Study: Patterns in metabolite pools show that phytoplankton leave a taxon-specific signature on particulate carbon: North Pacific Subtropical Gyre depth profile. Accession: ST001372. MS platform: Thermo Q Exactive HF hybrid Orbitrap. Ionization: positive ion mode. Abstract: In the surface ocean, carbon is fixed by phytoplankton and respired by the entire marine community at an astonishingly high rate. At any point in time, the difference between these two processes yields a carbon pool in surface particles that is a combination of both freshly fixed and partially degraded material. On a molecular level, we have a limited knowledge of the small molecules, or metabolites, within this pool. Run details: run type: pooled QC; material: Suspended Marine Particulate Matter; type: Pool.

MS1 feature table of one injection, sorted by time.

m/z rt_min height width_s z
148.097 0.78 1.7e5 3 -
120.102 0.78 1.6e5 2 -
362.770 0.78 1.6e5 3 -
316.777 0.78 1.5e5 6 -
372.739 0.78 1.5e5 6 -
221.942 0.78 1.1e5 13 -
336.860 0.78 1.1e5 8 -
306.826 0.78 1.1e5 4 -
420.729 0.78 1.0e5 2 -
486.719 0.78 9.1e4 2 -
318.792 0.78 8.5e4 2 -
224.876 0.78 7.8e4 8 -
258.836 0.78 7.7e4 2 -
346.810 0.78 7.0e4 2 -
396.816 0.78 6.1e4 6 -
169.072 0.78 3.5e5 3 -
231.971 0.78 3.4e5 11 -
129.103 0.78 2.9e5 4 -
148.043 0.78 2.3e5 3 -
314.780 0.78 2.2e5 7 -
360.773 0.78 2.1e5 3 -
234.827 0.78 1.8e5 7 -
166.054 0.78 1.7e5 3 -
304.811 0.78 1.6e5 3 -
352.741 0.78 1.5e5 7 -
246.145 0.78 1.5e5 3 -
374.736 0.78 1.5e5 6 -
312.783 0.78 1.4e5 6 -
131.118 0.78 1.3e5 3 -
358.776 0.78 1.2e5 3 -
237.920 0.78 1.2e5 6 -
250.804 0.78 1.1e5 6 -
236.824 0.78 1.1e5 7 -
248.953 0.78 1.1e5 7 -
308.763 0.78 1.0e5 6 -
200.859 0.78 1.0e5 6 -
213.036 0.78 9.9e4 2 -
245.959 0.78 8.9e4 6 -
348.807 0.78 8.8e4 3 -
246.853 0.78 8.7e4 2 -
304.829 0.78 8.6e4 3 -
476.690 0.78 8.5e4 2 -
354.738 0.78 8.5e4 6 -
239.917 0.78 8.5e4 6 -
340.794 0.78 7.9e4 7 -
192.846 0.78 7.8e4 6 -
408.703 0.78 7.7e4 6 -
248.807 0.78 7.6e4 7 -
279.865 0.78 7.5e4 2 -
198.965 0.78 7.3e4 7 -
316.795 0.78 7.0e4 2 -
180.895 0.78 6.3e4 2 -
260.833 0.78 6.1e4 2 -
292.846 0.78 6.0e4 2 -
104.071 0.79 3.2e5 3 -
152.141 0.79 2.5e5 2 -
219.134 0.79 2.2e5 2 -
186.061 0.79 1.7e5 4 -
290.788 0.79 1.6e5 6 -
303.156 0.79 1.6e5 3 -
153.077 0.79 1.4e5 2 -
174.871 0.79 1.3e5 7 -
282.835 0.79 9.9e4 8 -
440.726 0.79 9.1e4 3 -
223.939 0.79 8.7e4 9 -
101.108 0.79 8.5e4 3 -
173.127 0.79 8.1e4 2 -
478.688 0.79 7.8e4 2 -
190.848 0.79 7.8e4 7 -
150.059 0.79 7.7e4 2 -
338.797 0.79 7.5e4 7 -
263.888 0.79 5.1e4 2 -
187.058 0.79 3.5e5 2 -
113.071 0.79 2.9e5 6 -
292.785 0.79 2.6e5 7 -
294.782 0.79 1.8e5 7 -
262.933 0.79 1.4e5 7 -
432.695 0.79 1.2e5 6 -
418.732 0.79 1.1e5 3 -
177.058 0.79 8.9e4 2 -
153.016 0.79 5.4e4 2 -
246.956 0.80 3.3e5 7 1
260.197 0.80 2.9e5 2 -
102.034 0.80 2.8e5 7 -
176.066 0.80 1.8e5 2 -
166.065 0.80 1.8e5 9 -
145.035 0.80 1.7e5 4 -
165.068 0.80 1.7e5 9 -
188.062 0.80 1.5e5 8 -
379.148 0.80 1.4e5 2 -
176.033 0.80 1.1e5 3 -
116.082 0.80 7.3e4 7 -
163.045 0.80 7.3e4 5 -
110.072 0.80 7.1e4 5 -
101.977 0.80 4.6e4 5 -
262.050 0.80 3.4e5 10 -
129.053 0.80 2.7e5 6 -
208.653 0.80 2.2e5 3 -
260.936 0.80 2.0e5 7 -
148.061 0.80 1.8e5 2 -
239.034 0.80 1.5e5 31 -
233.150 0.80 1.4e5 2 -
260.161 0.80 1.3e5 4 -
156.113 0.80 1.2e5 4 -
296.047 0.80 1.1e5 5 -
145.001 0.80 8.8e4 5 -
278.027 0.80 8.6e4 7 -
255.098 0.80 8.1e4 1 -
156.077 0.80 6.9e4 5 -
136.062 0.81 3.3e5 2 -
136.001 0.81 3.3e5 8 -
229.043 0.81 2.9e5 2 -
244.093 0.81 2.9e5 2 -
166.087 0.81 2.5e5 2 -
142.007 0.81 2.3e5 7 -
226.550 0.81 2.3e5 2 -
206.037 0.81 2.3e5 2 -
99.980 0.81 2.1e5 7 -
213.124 0.81 2.0e5 2 -
217.535 0.81 2.0e5 2 -
266.075 0.81 1.9e5 2 -
454.979 0.81 1.9e5 2 -
102.056 0.81 1.6e5 3 -
216.519 0.81 1.5e5 2 -
127.073 0.81 1.4e5 2 -
443.013 0.81 1.4e5 2 -
237.032 0.81 1.4e5 2 -
100.113 0.81 1.3e5 2 -
137.998 0.81 1.2e5 7 -
167.074 0.81 1.2e5 1 -
183.034 0.81 1.1e5 5 -
156.984 0.81 1.0e5 4 -
449.994 0.81 1.0e5 2 -
126.067 0.81 9.7e4 2 -
421.031 0.81 9.5e4 1 -
438.028 0.81 9.1e4 2 -
128.082 0.81 8.6e4 4 -
154.098 0.81 7.0e4 5 -
172.133 0.81 6.3e4 3 -
115.958 0.81 5.6e4 3 -
145.109 0.81 3.1e5 2 -
223.057 0.81 2.6e5 2 -
128.119 0.81 2.5e5 8 -
200.041 0.81 2.2e5 2 -
244.014 0.81 2.1e5 2 -
232.061 0.81 2.0e5 2 -
133.097 0.81 1.9e5 6 -
304.922 0.81 1.8e5 2 -
282.928 0.81 1.7e5 2 -
180.070 0.81 1.7e5 2 -
146.093 0.81 1.6e5 2 -
248.961 0.81 1.6e5 2 -
127.087 0.81 1.5e5 7 -
188.053 0.81 1.5e5 1 -
185.049 0.81 1.5e5 2 -
157.054 0.81 1.3e5 2 -
179.017 0.81 1.3e5 2 -
284.925 0.81 1.3e5 2 -
260.946 0.81 1.1e5 2 -
306.919 0.81 1.1e5 2 -
221.081 0.81 1.1e5 1 -
234.998 0.81 1.0e5 2 -
208.065 0.81 1.0e5 1 -
138.103 0.81 1.0e5 6 -
120.066 0.81 9.9e4 2 -
350.916 0.81 9.8e4 2 -
215.042 0.81 9.4e4 2 -
243.059 0.81 8.8e4 1 -
300.036 0.81 8.7e4 2 -
364.878 0.81 8.7e4 2 -
262.943 0.81 8.7e4 2 -
229.079 0.81 7.9e4 1 -
330.936 0.81 7.6e4 1 -
411.067 0.81 7.5e4 1 -
165.051 0.81 7.2e4 3 -
234.539 0.81 7.2e4 2 -
140.118 0.81 6.6e4 5 -
183.037 0.81 4.9e4 4 -
191.034 0.82 2.6e5 2 -
162.998 0.82 2.5e5 2 -
198.008 0.82 1.9e5 2 -
242.939 0.82 1.7e5 2 -
187.009 0.82 1.2e5 2 -
177.051 0.82 1.1e5 2 -
362.881 0.82 9.3e4 2 -
308.955 0.82 9.2e4 1 -
144.113 0.82 9.2e4 7 -
338.950 0.82 9.2e4 2 -
228.035 0.82 8.1e4 2 -
221.084 0.82 7.7e4 2 -
339.997 0.82 7.3e4 3 -
254.043 0.82 6.5e4 1 -
97.040 0.82 6.2e4 2 -
341.995 0.82 6.0e4 2 -
103.087 0.82 2.7e5 5 -
109.077 0.82 1.8e5 6 -
100.087 0.82 1.4e5 8 -
157.939 0.82 9.2e4 7 -
171.993 0.82 6.8e4 4 -
172.108 0.82 5.9e4 6 -
193.090 0.83 6.9e4 1 -
368.719 0.83 4.0e4 3 -
232.830 0.84 1.2e5 7 -
215.088 0.84 1.2e5 6 -
169.564 0.84 6.4e4 20 -
306.766 0.84 5.3e4 3 -
257.985 0.84 4.8e4 3 -
420.729 0.84 4.1e4 2 -
281.948 0.84 3.9e4 2 -
96.045 0.84 2.8e5 2 -
140.082 0.84 2.7e5 9 -
222.879 0.84 2.6e5 11 -
350.744 0.84 1.7e5 7 -
251.940 0.84 1.4e5 7 -
268.872 0.84 1.4e5 7 -
176.868 0.84 1.1e5 7 -
410.700 0.84 1.0e5 6 -
180.575 0.84 7.8e4 3 -
217.894 0.84 7.7e4 6 -
180.895 0.84 7.4e4 4 -
139.098 0.84 7.3e4 5 -
275.853 0.84 6.4e4 6 -
298.880 0.84 6.1e4 5 -
210.914 0.84 5.7e4 4 -
152.118 0.84 5.6e4 3 -
526.618 0.84 5.3e4 3 -
468.659 0.84 5.2e4 3 -
263.888 0.84 5.0e4 4 -
268.104 0.84 5.0e4 1 -
466.662 0.84 4.8e4 3 -
218.920 0.84 4.6e4 4 -
130.024 0.84 4.5e4 14 -
321.846 0.84 4.5e4 2 -
261.890 0.84 4.5e4 2 -
488.656 0.84 4.3e4 3 -
175.913 0.84 4.2e4 3 -
278.894 0.84 4.0e4 3 -
243.001 0.84 4.0e4 3 -
292.845 0.84 3.8e4 3 -
177.946 0.84 3.8e4 3 -
219.909 0.84 3.7e4 2 -
398.734 0.84 3.6e4 1 -
406.766 0.84 3.6e4 2 -
142.919 0.84 3.4e4 3 -
202.874 0.84 3.3e4 3 -
124.044 0.85 2.7e5 3 -
186.113 0.85 1.9e5 5 -
112.087 0.85 1.2e5 4 -
297.933 0.85 6.9e4 7 -
167.129 0.85 6.7e4 4 -
394.819 0.85 6.4e4 4 -
150.103 0.85 6.3e4 4 -
154.036 0.85 6.2e4 10 -
258.981 0.85 6.2e4 3 -
175.949 0.85 5.7e4 6 -
418.732 0.85 5.4e4 3 -
290.867 0.85 5.2e4 4 -
313.911 0.85 5.0e4 3 -
398.753 0.85 4.9e4 3 -
287.897 0.85 4.8e4 3 -
267.918 0.85 4.6e4 2 -
434.691 0.85 4.4e4 2 -
279.901 0.85 4.3e4 5 -
167.968 0.85 4.0e4 3 -
204.957 0.85 3.9e4 5 -
136.087 0.85 3.5e4 2 -
142.939 0.85 2.2e5 51 -
142.098 0.85 1.9e5 6 -
114.067 0.85 1.5e5 6 -
261.145 0.85 1.0e5 3 -
137.082 0.85 9.1e4 7 -
236.998 0.85 9.1e4 3 -
229.958 0.85 7.3e4 5 -
166.916 0.85 6.0e4 18 -
98.513 0.85 5.9e4 3 -
249.946 0.85 5.2e4 14 -
338.857 0.85 5.2e4 4 -
147.031 0.85 4.8e4 23 -
129.988 0.85 4.8e4 3 -
304.914 0.85 4.7e4 3 -
348.807 0.85 4.6e4 3 -
267.014 0.85 4.5e4 3 -
289.894 0.85 4.5e4 3 -
277.868 0.85 3.9e4 2 -
231.935 0.85 3.9e4 3 -
132.085 0.85 3.5e4 2 -
300.877 0.85 3.5e4 3 -
347.145 0.86 3.4e5 3 1
119.082 0.86 1.9e5 9 -
228.924 0.86 1.5e5 23 -
117.066 0.86 1.5e5 7 -
226.891 0.86 7.3e4 14 -
316.978 0.86 6.5e4 4 -
166.053 0.86 6.2e4 2 -
110.021 0.86 6.1e4 5 -
170.093 0.86 5.9e4 4 -
243.998 0.86 5.2e4 7 -
163.019 0.86 5.2e4 2 -
284.850 0.86 5.0e4 4 -
339.069 0.86 4.8e4 5 -
161.092 0.86 4.5e4 2 -
281.898 0.86 4.4e4 3 -
166.046 0.86 4.4e4 2 -
194.041 0.86 4.3e4 2 -
279.865 0.86 4.3e4 3 -
142.054 0.86 4.1e4 4 -
155.093 0.86 4.1e4 2 -
175.045 0.86 4.1e4 3 -
277.098 0.86 3.2e4 3 -
215.016 0.86 1.2e5 4 -
135.077 0.86 4.4e4 3 -
293.962 0.86 3.5e4 3 -
364.066 0.87 6.8e4 2 -
413.015 0.87 5.5e4 2 -
166.121 0.87 4.2e4 2 -
145.061 0.87 4.2e4 2 -
116.107 0.87 3.0e4 4 -
369.051 0.88 1.9e5 3 -
391.033 0.88 1.3e5 3 -
168.088 0.88 1.2e5 2 -
148.028 0.88 5.6e4 15 -
118.972 0.88 4.6e4 14 -
189.124 0.88 4.6e4 2 -
386.048 0.88 4.0e4 2 -
134.967 0.88 3.1e4 2 -
180.002 0.88 3.0e4 2 -
105.004 0.89 3.3e5 1 -
175.119 0.89 2.2e5 4 -
156.949 0.89 1.7e5 3 -
144.605 0.89 1.1e5 2 -
300.075 0.89 9.7e4 3 -
109.102 0.89 9.5e4 192 -
168.102 0.89 8.3e4 5 -
159.011 0.89 7.9e4 1 -
199.170 0.89 6.8e4 57 -
270.929 0.89 6.8e4 2 -
156.014 0.89 5.8e4 11 -
218.984 0.89 5.6e4 5 -
249.185 0.89 4.4e4 3 -
125.096 0.89 4.4e4 152 -
272.866 0.89 4.3e4 3 -
172.153 0.89 4.2e4 3 -
229.072 0.89 4.1e4 3 -
208.955 0.89 4.1e4 2 -
111.117 0.89 4.0e4 5 -
155.107 0.89 3.3e4 1 -
283.263 0.89 3.1e4 2 -
212.074 0.89 2.7e5 148 -
150.078 0.89 2.4e5 1 -
219.048 0.89 2.0e5 4 -
223.064 0.89 1.4e5 4 -
195.025 0.89 1.2e5 4 -
245.150 0.89 1.0e5 1 -
248.051 0.89 5.6e4 7 -
146.093 0.89 5.6e4 3 -
161.096 0.89 5.3e4 76 -
235.170 0.89 4.2e4 2 -
118.069 0.89 4.0e4 3 -
127.076 0.89 3.7e4 3 -
193.991 0.89 3.2e4 1 -
167.107 0.89 2.9e4 1 -
154.077 0.90 3.2e5 1 -
189.074 0.90 3.1e5 1 -
172.133 0.90 3.1e5 2 -
250.080 0.90 2.3e5 1 -
172.088 0.90 1.7e5 2 -
268.079 0.90 1.7e5 1 -
282.120 0.90 1.2e5 1 -
125.079 0.90 1.1e5 1 -
426.130 0.90 1.0e5 1 -
269.161 0.90 9.4e4 2 -
205.090 0.90 8.5e4 1 -
251.653 0.90 7.6e4 1 -
101.060 0.90 6.6e4 4 -
196.097 0.90 6.1e4 1 -
172.009 0.90 5.7e4 2 -
201.627 0.90 4.3e4 2 -
127.112 0.90 4.0e4 5 -
115.076 0.90 4.0e4 3 -
143.107 0.90 3.5e4 2 -
262.151 0.90 3.3e4 1 -
244.130 0.90 2.4e5 2 -
133.099 0.90 2.3e5 2 -
182.118 0.90 2.3e5 2 -
370.053 0.90 2.2e5 1 -
222.656 0.90 1.5e5 3 -
208.635 0.90 1.2e5 2 -
354.058 0.90 1.1e5 1 -
851.266 0.90 9.3e4 1 -
212.129 0.90 9.2e4 2 -
246.156 0.90 8.5e4 1 -
169.097 0.90 7.5e4 1 -
232.141 0.90 7.2e4 1 -
230.150 0.90 6.7e4 3 -
245.155 0.90 6.4e4 1 -
220.155 0.90 6.3e4 1 -
123.117 0.90 5.4e4 3 -
194.632 0.90 5.0e4 2 -
97.029 0.90 4.8e4 4 -
223.640 0.90 4.4e4 1 -
